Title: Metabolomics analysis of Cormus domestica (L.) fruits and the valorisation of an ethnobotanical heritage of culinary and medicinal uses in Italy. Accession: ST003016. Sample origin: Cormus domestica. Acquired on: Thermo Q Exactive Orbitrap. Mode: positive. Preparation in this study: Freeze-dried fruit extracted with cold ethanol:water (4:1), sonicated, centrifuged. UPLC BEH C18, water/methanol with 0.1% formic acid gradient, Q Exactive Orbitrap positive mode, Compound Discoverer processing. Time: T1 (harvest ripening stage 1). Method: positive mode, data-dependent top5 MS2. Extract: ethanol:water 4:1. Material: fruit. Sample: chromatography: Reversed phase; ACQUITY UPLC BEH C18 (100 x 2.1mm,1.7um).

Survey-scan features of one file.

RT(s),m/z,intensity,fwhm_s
27,203.0138,9.1e5,3
28,270.1181,6.5e6,4
28,387.1471,3.3e6,2
28,288.1288,2.6e6,4
28,122.0810,2.6e6,4
28,189.0157,1.0e6,2
29,149.0265,6.2e6,3
29,364.0716,5.9e6,2
29,291.1070,5.9e6,3
29,282.1181,5.2e6,3
29,236.1124,5.1e6,3
29,649.2179,4.8e6,3
29,451.1442,3.7e6,2
29,430.1553,3.7e6,2
29,261.0966,3.0e6,4
29,84.0442,2.7e6,4
29,102.0548,2.6e6,5
29,243.1185,2.5e6,3
29,296.0976,2.3e6,3
29,458.1496,2.1e6,3
29,132.0653,2.0e6,6
29,88.0392,1.8e6,4
29,346.1421,1.8e6,3
29,327.1285,1.8e6,3
29,264.1075,1.7e6,3
29,243.0860,1.7e6,4
29,177.0542,1.4e6,4
29,190.0708,1.0e6,6
29,490.1762,1.0e6,3
29,134.0809,6.6e6,3
29,234.0969,6.6e6,3
29,187.0599,6.2e6,3
29,310.1130,5.7e6,3
29,164.0916,5.5e6,3
29,169.0492,5.4e6,5
29,458.1861,5.2e6,2
29,151.0387,5.1e6,4
29,286.0919,5.0e6,3
29,176.0915,4.8e6,3
29,295.1024,4.7e6,3
29,337.0526,4.6e6,2
29,193.0493,4.5e6,4
29,161.0917,3.6e6,3
29,277.1029,3.1e6,3
29,135.0438,3.1e6,3
29,225.0753,2.7e6,5
29,228.0499,2.4e6,3
29,194.1020,2.3e6,4
29,195.0649,2.3e6,6
29,235.0810,2.1e6,6
29,339.1285,1.8e6,3
29,201.0755,1.5e6,5
29,125.0595,1.5e6,8
29,414.1601,1.4e6,4
29,370.1704,1.0e6,4
29,107.0490,8.7e5,7
30,263.0759,6.8e6,6
30,102.1276,6.7e6,4
30,268.1027,6.2e6,4
30,423.0893,6.1e6,4
30,247.1286,5.9e6,3
30,219.1335,5.9e6,3
30,261.0603,5.5e6,6
30,194.1172,5.4e6,3
30,218.1020,5.4e6,3
30,186.0758,5.2e6,5
30,175.1076,4.9e6,3
30,260.1125,4.9e6,3
30,202.1070,4.8e6,3
30,220.1176,4.7e6,2
30,158.0810,4.6e6,5
30,290.1232,4.3e6,3
30,173.0919,4.2e6,3
30,219.0972,4.0e6,3
30,137.0588,4.0e6,3
30,233.1129,3.9e6,2
30,281.0629,3.8e6,4
30,174.1122,3.6e6,4
30,144.1016,3.5e6,4
30,217.1181,3.4e6,3
30,153.0544,3.2e6,9
30,231.0972,3.2e6,3
30,114.0547,3.1e6,5
30,235.0598,2.8e6,4
30,162.1123,2.8e6,3
30,190.1071,2.7e6,2
30,220.0813,2.7e6,4
30,135.0650,2.7e6,6
30,189.0756,2.7e6,5
30,280.1024,2.6e6,3
30,153.0755,2.5e6,6
30,75.0439,2.5e6,6
30,192.1229,2.3e6,3
30,208.1177,2.3e6,3
30,224.1126,2.2e6,5
30,171.0648,2.1e6,8
30,308.1338,2.1e6,3
30,263.0868,2.0e6,3
30,238.0377,1.9e6,3
30,337.1601,1.9e6,3
30,219.0861,1.8e6,5
30,207.0859,1.8e6,8
30,230.1020,1.6e6,4
30,264.0712,1.6e6,3
30,337.1120,1.6e6,4
30,321.1177,1.4e6,4
30,243.0489,1.4e6,7
30,384.1494,1.2e6,4
30,293.0988,1.1e6,5
30,275.1235,9.7e5,3
31,200.1125,6.3e6,4
31,189.1230,5.6e6,3
31,216.0864,5.0e6,4
31,509.1472,4.8e6,4
31,256.1288,4.8e6,3
31,172.0965,3.9e6,7
31,223.0808,3.8e6,5
31,192.0863,3.8e6,5
31,123.0438,3.5e6,9
31,504.1916,3.5e6,4
31,246.1445,3.4e6,3
31,522.2024,3.1e6,3
31,152.0564,3.0e6,3
31,139.0499,2.3e6,2
31,262.1282,2.1e6,4
31,173.0555,2.1e6,5
31,178.0707,2.1e6,5
31,84.0806,2.1e6,3
31,173.0446,1.9e6,9
31,173.0808,1.9e6,4
31,215.1024,1.9e6,2
31,225.0155,1.7e6,4
31,168.0653,1.7e6,6
31,195.1224,1.6e6,13
31,202.0707,1.5e6,8
31,197.1016,1.5e6,3
31,310.1490,1.4e6,3
31,155.0701,1.4e6,10
31,132.1017,1.3e6,3
31,91.4601,1.2e6,6
31,149.0806,9.2e5,5
31,324.1287,8.0e5,7
31,212.0643,7.7e5,15
32,527.1578,5.8e6,4
32,228.1438,4.8e6,4
32,121.0646,4.1e6,4
32,162.0758,4.0e6,14
32,245.0765,3.6e6,3
32,71.0490,3.5e6,6
32,385.1314,3.3e6,6
32,284.0986,3.3e6,3
32,72.0806,3.2e6,4
32,291.0836,2.8e6,3
32,309.0941,2.8e6,3
32,143.0700,2.8e6,6
32,274.0919,2.4e6,4
32,141.0180,2.0e6,13
32,105.0545,2.0e6,6
32,138.0912,1.9e6,3
32,195.0861,1.9e6,6
32,142.0861,1.9e6,8
32,126.0548,1.8e6,6
32,195.0052,1.8e6,4
32,131.0102,1.7e6,4
32,211.1439,1.2e6,132
32,181.0703,9.6e5,7
32,186.1123,9.5e5,11
32,362.1657,9.1e5,4
32,125.0232,6.6e6,14
32,290.0751,4.1e6,4
32,131.0701,3.9e6,5
32,127.0343,2.5e6,4
32,212.1125,2.2e6,7
32,200.0553,1.5e6,4
32,395.1156,1.5e6,4
32,146.0446,1.5e6,5
32,119.0338,1.3e6,15
32,191.0912,1.2e6,5
32,83.0126,1.1e6,7
32,89.0595,1.1e6,22
33,321.0789,4.3e6,6
33,131.0337,2.8e6,13
33,71.0126,2.1e6,7
33,191.0547,2.0e6,12
33,368.0033,1.8e6,5
33,426.0087,1.7e6,12
33,245.1283,1.3e6,58
33,267.0544,1.2e6,5
33,296.0576,1.2e6,3
33,95.0490,1.2e6,7
33,481.1158,1.1e6,4
33,369.0114,1.0e6,5
33,377.0052,9.0e5,5
33,291.0472,8.8e5,4
33,359.0084,7.9e5,5
33,189.0391,7.6e5,12
33,97.0316,5.9e5,6
34,135.0286,4.0e6,6
34,395.0792,2.3e6,10
34,117.0227,2.1e6,7
34,316.1236,2.1e6,6
34,335.0946,1.3e6,6
34,330.1392,1.3e6,3
34,337.0754,1.3e6,8
34,192.0501,1.3e6,7
34,344.1547,1.2e6,3
34,151.0964,6.9e5,16
34,424.1445,5.8e5,3
34,152.0550,4.5e6,5
34,155.0337,2.5e6,12
34,172.9845,2.1e6,5
34,244.0337,1.6e6,4
34,117.0180,1.3e6,5
34,196.0814,1.1e6,8
34,197.1283,1.1e6,495
34,231.0263,7.7e5,4
34,233.0420,5.9e5,5
34,254.1231,5.3e5,5
35,321.9616,5.7e6,4
35,154.0020,4.1e6,4
35,238.0918,3.8e6,6
35,322.9698,3.3e6,4
35,293.0082,3.3e6,4
35,238.1282,2.4e6,5
35,306.9971,2.2e6,5
35,240.1438,1.8e6,6
35,177.0230,1.8e6,5
35,305.0847,1.7e6,8
35,330.9634,1.7e6,4
35,312.9666,1.7e6,4
35,277.9718,1.6e6,4
35,324.9697,1.6e6,4
35,291.0195,1.5e6,4
35,221.0127,1.4e6,4
35,245.0629,1.1e6,8
35,231.0472,1.0e6,8
35,99.0075,1.0e6,5
35,332.9601,9.0e5,3
35,222.1122,8.5e5,21
35,291.0689,8.2e5,8
35,344.9927,7.5e5,3
36,379.9669,1.7e6,5
36,183.0048,1.6e6,5
36,152.0471,1.4e6,26
36,140.0704,1.0e6,13
36,233.9456,8.8e5,5
36,497.1472,7.7e5,5
36,372.1132,7.5e5,7
36,351.0135,7.5e5,4
36,289.0527,7.1e5,4
36,242.9475,6.7e5,4
36,197.0055,6.3e5,4
36,154.0443,5.7e5,17
37,218.9810,1.5e6,4
37,234.9534,1.1e6,5
37,86.0962,8.4e5,5
37,203.0034,7.6e5,4
38,377.0687,1.3e6,8
38,201.0366,1.1e6,23
38,287.0736,6.8e5,5
39,152.0704,3.6e6,12
39,123.0472,3.3e6,10
39,127.0441,7.3e5,15
39,105.0367,7.3e5,9
39,321.1154,5.3e5,3
40,169.0129,4.2e6,5
40,291.9510,1.7e6,7
40,242.9899,1.6e6,5
40,187.0235,1.5e6,4
40,292.9591,9.6e5,5
40,427.0165,9.4e5,11
40,121.0316,5.4e5,8
41,407.0428,6.6e6,5
41,157.0130,6.3e6,6
41,230.9899,5.3e6,12
41,256.1289,3.2e6,5
41,437.9723,2.9e6,5
41,247.1286,2.9e6,5
41,212.0074,2.4e6,5
41,189.1231,2.4e6,5
41,171.0287,1.9e6,12
41,308.0210,1.5e6,4
41,409.0188,1.3e6,5
41,302.0393,1.0e6,10
41,212.1390,8.7e5,4
41,121.0394,8.7e5,5
41,262.9977,6.7e5,6
41,348.1286,6.2e5,6
41,87.0075,5.5e5,11
41,417.0137,5.3e5,7
41,261.0090,5.3e5,5
41,273.0214,5.0e6,6
41,319.0998,3.1e6,7
41,275.0735,2.4e6,6
41,268.0661,2.3e6,7
41,175.1075,2.1e6,5
41,332.1338,1.6e6,6
41,228.0838,1.4e6,6
41,276.9865,1.1e6,6
41,390.1370,8.5e5,7
41,349.1103,8.4e5,10
41,204.1341,8.1e5,6
41,284.1702,5.7e5,10
41,199.0603,5.5e5,13
41,305.9668,5.4e5,3
42,254.1596,2.2e6,9
42,136.0755,1.4e6,19
42,423.1105,1.4e6,7
42,225.0966,1.1e6,10
42,206.0257,1.0e6,12
42,270.1545,1.0e6,6
42,303.0685,7.6e5,8
42,317.0840,6.1e5,14
42,314.1443,5.7e5,6
42,381.1864,5.6e5,8
43,302.0867,1.5e6,5
43,260.1603,9.5e5,7
44,177.9921,1.0e6,8
44,139.0752,9.7e5,17
44,163.0179,6.0e5,8
45,210.0371,4.4e6,4
45,188.0552,2.9e6,7
45,170.0446,2.0e6,11
45,338.1807,1.7e6,14
45,142.0497,8.9e5,11
45,187.0441,6.6e5,6
45,70.0650,6.1e5,6
46,267.0586,5.3e5,7
47,113.0595,2.1e6,3
47,141.0181,7.0e5,47
47,243.0473,6.0e5,14
48,261.0943,2.7e6,12
48,157.0495,9.1e5,17
48,130.9647,5.5e5,5
49,247.0577,1.1e6,9
49,247.0785,3.6e6,13
49,113.0595,1.9e6,10
49,180.0630,8.7e5,8
49,309.0266,5.5e5,9
50,127.0343,5.3e5,32
51,314.0916,5.3e5,5
52,180.1017,4.9e6,6
52,108.0806,6.1e5,6
53,233.1494,1.4e6,16
53,257.0630,1.2e6,6
54,152.0705,2.8e6,10
54,184.0309,6.6e5,6
55,149.0443,2.5e6,13
55,166.0708,2.5e6,12
55,232.9967,1.1e6,7
55,248.9691,9.1e5,9
55,247.9611,7.5e5,13
55,193.0082,5.6e5,7
55,187.0002,5.4e5,5
56,169.0130,1.2e6,8
57,254.1596,3.1e6,14
57,308.0188,6.3e5,13
57,301.0893,1.7e6,19
60,168.0878,1.5e6,8
60,191.0912,1.1e6,14
60,130.0578,5.6e5,10
60,127.0751,5.3e5,10
61,152.0565,9.5e5,7
62,86.0963,5.8e6,10
62,284.0988,2.0e6,8
64,355.1021,5.4e5,9
64,221.0420,3.3e6,6
64,261.1443,1.0e6,18
64,105.0032,9.2e5,118
65,293.0542,1.1e6,13
65,206.0713,9.2e5,9
65,140.0341,5.3e5,11
66,247.0577,4.9e6,5
66,331.0788,2.9e6,6
66,265.0230,2.2e6,99
66,280.9955,1.9e6,92
66,120.9807,1.4e6,26
66,291.0839,1.2e6,19
66,200.0440,1.1e6,11
66,309.0268,9.7e5,13
66,287.9900,9.6e5,9
66,249.0454,9.3e5,38
66,214.0595,7.0e5,9
66,439.1785,6.8e5,13
66,290.0758,5.8e5,5
66,317.0208,5.3e5,13
67,131.0701,3.5e6,11
67,293.1230,6.6e5,10
68,115.0389,6.7e6,96
68,294.1546,1.9e6,14
68,144.1018,1.3e6,10
68,104.1069,1.1e6,8
68,124.0756,1.1e6,10
69,152.0705,3.4e6,11
69,120.9807,1.5e6,7
69,341.0631,1.2e6,14
69,113.1072,6.0e5,11
70,320.1339,1.3e6,23
73,159.9690,1.9e6,125
75,124.0392,2.1e6,18
